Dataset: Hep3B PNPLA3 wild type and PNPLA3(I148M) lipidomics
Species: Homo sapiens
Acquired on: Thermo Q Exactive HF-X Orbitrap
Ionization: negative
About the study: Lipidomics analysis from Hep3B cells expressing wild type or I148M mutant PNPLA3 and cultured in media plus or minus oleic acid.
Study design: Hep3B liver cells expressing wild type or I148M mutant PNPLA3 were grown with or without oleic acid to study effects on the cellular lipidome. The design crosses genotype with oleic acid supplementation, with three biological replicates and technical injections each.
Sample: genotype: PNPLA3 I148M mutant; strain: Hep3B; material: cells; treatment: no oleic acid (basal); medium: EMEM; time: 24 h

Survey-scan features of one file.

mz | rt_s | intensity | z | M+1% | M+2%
328.980 | 1270 | 4.1e4 | - | - | -
251.092 | 1270 | 3.7e4 | - | - | -
316.958 | 1270 | 3.6e4 | - | - | -
249.205 | 1270 | 3.5e4 | - | - | -
373.050 | 1271 | 4.6e4 | - | - | -
248.936 | 1272 | 7.9e4 | - | - | -
404.929 | 1272 | 6.5e4 | - | - | -
248.988 | 1272 | 6.4e4 | - | - | -
249.978 | 1273 | 2.2e5 | - | - | -
362.941 | 1273 | 1.1e5 | - | - | -
895.753 | 1273 | 4.7e4 | - | - | -
225.007 | 1273 | 4.5e4 | - | - | -
249.031 | 1274 | 2.1e5 | - | - | -
248.892 | 1274 | 9.1e4 | - | - | -
336.941 | 1274 | 6.6e4 | - | - | -
266.932 | 1274 | 5.6e4 | - | - | -
250.116 | 1274 | 3.7e4 | - | - | -
371.045 | 1274 | 3.5e4 | - | - | -
879.766 | 1275 | 1.2e5 | 1 | 54 | -
248.984 | 1275 | 8.3e4 | - | - | -
429.150 | 1276 | 5.6e4 | - | - | -
460.118 | 1276 | 3.6e4 | - | - | -
308.916 | 1276 | 6.4e4 | - | - | -
322.893 | 1276 | 3.5e4 | - | - | -
462.879 | 1276 | 3.5e4 | - | - | -
435.894 | 1277 | 6.7e4 | - | - | -
454.927 | 1277 | 4.3e4 | - | - | -
203.928 | 1277 | 3.7e4 | - | - | -
374.907 | 1278 | 1.6e5 | - | - | -
488.893 | 1278 | 4.7e4 | - | - | -
453.013 | 1278 | 3.5e4 | - | - | -
1007.896 | 1279 | 4.6e4 | - | - | -
528.930 | 1279 | 4.3e4 | - | - | -
458.867 | 1279 | 3.7e4 | - | - | -
604.871 | 1280 | 8.2e4 | - | - | -
296.893 | 1280 | 7.6e4 | - | - | -
280.898 | 1280 | 5.4e4 | - | - | -
326.187 | 1280 | 3.7e4 | - | - | -
714.844 | 1280 | 3.5e4 | - | - | -
736.585 | 1281 | 9.6e4 | - | - | -
